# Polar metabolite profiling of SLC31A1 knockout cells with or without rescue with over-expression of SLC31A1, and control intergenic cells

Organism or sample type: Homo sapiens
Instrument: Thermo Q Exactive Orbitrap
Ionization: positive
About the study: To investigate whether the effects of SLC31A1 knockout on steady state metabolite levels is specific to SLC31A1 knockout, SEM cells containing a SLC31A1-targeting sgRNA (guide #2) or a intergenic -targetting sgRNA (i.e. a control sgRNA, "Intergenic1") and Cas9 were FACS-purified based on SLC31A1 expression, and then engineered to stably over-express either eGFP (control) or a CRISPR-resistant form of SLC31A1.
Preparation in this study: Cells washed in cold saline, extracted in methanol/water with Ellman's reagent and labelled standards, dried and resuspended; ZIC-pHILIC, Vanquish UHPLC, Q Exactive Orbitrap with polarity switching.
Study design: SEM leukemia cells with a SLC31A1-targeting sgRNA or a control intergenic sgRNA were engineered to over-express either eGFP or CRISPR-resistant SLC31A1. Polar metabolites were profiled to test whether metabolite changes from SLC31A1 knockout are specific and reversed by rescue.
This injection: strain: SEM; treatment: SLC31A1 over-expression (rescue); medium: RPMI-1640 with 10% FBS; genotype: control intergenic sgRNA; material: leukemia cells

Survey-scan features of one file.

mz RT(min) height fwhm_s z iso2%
843.666 1.72 7.5e5 24 - -
84.730 1.72 7.1e5 22 - -
82.952 1.72 6.9e5 17 - -
369.352 1.72 6.6e5 14 - -
682.563 1.72 6.2e5 13 - -
626.522 1.72 6.0e5 16 - -
89.952 1.72 5.8e5 16 - -
92.843 1.72 5.1e5 13 - -
87.062 1.72 4.7e5 11 - -
87.845 1.72 4.2e5 14 - -
125.000 1.74 2.5e6 24 - -
818.606 1.74 2.5e6 21 1 -
822.636 1.74 2.1e6 22 1 -
821.625 1.74 2.0e6 21 - -
78.174 1.74 1.9e6 22 - -
716.523 1.74 1.8e6 17 1 -
731.606 1.74 1.8e6 24 - -
502.374 1.74 1.7e6 16 1 -
87.735 1.74 1.6e6 25 - -
78.173 1.74 1.4e6 22 - -
406.243 1.74 1.3e6 17 - -
352.321 1.74 1.2e6 25 - -
418.243 1.74 1.2e6 11 - -
742.575 1.74 1.1e6 24 1 -
87.733 1.74 1.1e6 25 - -
728.558 1.74 1.0e6 30 1 -
78.286 1.74 8.5e5 21 - -
383.258 1.74 8.0e5 13 - -
277.180 1.74 7.8e5 16 - -
779.540 1.74 7.5e5 14 - -
810.680 1.74 6.8e5 9 - -
140.011 1.74 6.6e5 16 - -
868.676 1.74 5.9e5 13 - -
78.284 1.74 5.8e5 19 - -
86.066 1.74 5.1e5 9 - -
81.169 1.74 4.8e5 10 - -
90.514 1.74 4.7e5 16 - -
87.286 1.74 4.6e5 16 - -
92.619 1.74 4.6e5 11 - -
622.408 1.74 4.4e5 9 - -
87.846 1.74 4.3e5 11 - -
79.840 1.74 4.2e5 11 - -
86.065 1.74 4.2e5 11 - -
690.542 1.77 2.5e6 21 1 -
840.645 1.77 2.3e6 22 1 -
442.037 1.77 1.8e6 11 - -
87.622 1.77 1.7e6 29 - -
664.528 1.77 1.6e6 22 - -
776.582 1.77 1.5e6 14 1 -
721.592 1.77 1.4e6 22 - -
811.668 1.77 1.4e6 27 1 -
392.254 1.77 1.3e6 14 - -
301.164 1.77 1.2e6 21 - -
241.143 1.77 1.1e6 13 - -
730.574 1.77 1.1e6 30 1 -
702.541 1.77 1.1e6 19 - -
275.112 1.77 1.0e6 14 - -
717.591 1.77 1.0e6 25 - -
712.527 1.77 7.7e5 14 - -
185.077 1.77 7.5e5 19 - -
741.527 1.77 7.2e5 21 - -
434.275 1.77 7.0e5 14 - -
604.538 1.77 6.5e5 16 - -
262.143 1.77 5.3e5 11 - -
448.328 1.80 2.2e6 8 - -
689.559 1.80 1.7e6 24 - -
388.212 1.80 1.3e6 24 - -
780.589 1.80 1.1e6 32 1 -
650.439 1.80 1.1e6 16 - -
508.377 1.80 9.1e5 17 - -
785.653 1.80 8.0e5 16 - -
782.602 1.80 7.6e5 22 - -
844.676 1.80 7.3e5 19 - -
78.502 1.80 5.9e5 16 - -
690.508 1.80 5.7e5 16 - -
415.211 1.82 1.5e6 17 1 -
842.662 1.82 1.4e6 25 - -
318.191 1.82 1.0e6 17 - -
446.993 1.82 9.9e5 6 - -
432.238 1.82 8.0e5 16 - -
303.232 1.82 5.3e5 16 - -
267.172 1.82 5.1e5 9 - -
449.348 1.85 2.2e6 17 1 -
269.138 1.85 1.9e6 17 - -
530.288 1.85 1.4e6 13 1 -
307.154 1.85 1.2e6 13 - -
149.065 1.85 1.0e6 13 - -
171.138 1.85 1.0e6 13 - -
329.005 1.85 9.1e5 11 - -
393.259 1.85 8.5e5 13 - -
327.008 1.85 8.1e5 13 - -
466.329 1.85 8.0e5 17 - -
387.193 1.85 5.6e5 8 - -
470.069 1.87 2.5e6 13 - -
243.183 1.87 1.7e6 13 - -
291.122 1.87 1.6e6 13 - -
305.138 1.87 1.5e6 13 - -
397.179 1.87 1.5e6 9 - -
302.171 1.87 1.2e6 14 - -
228.150 1.87 1.1e6 9 - -
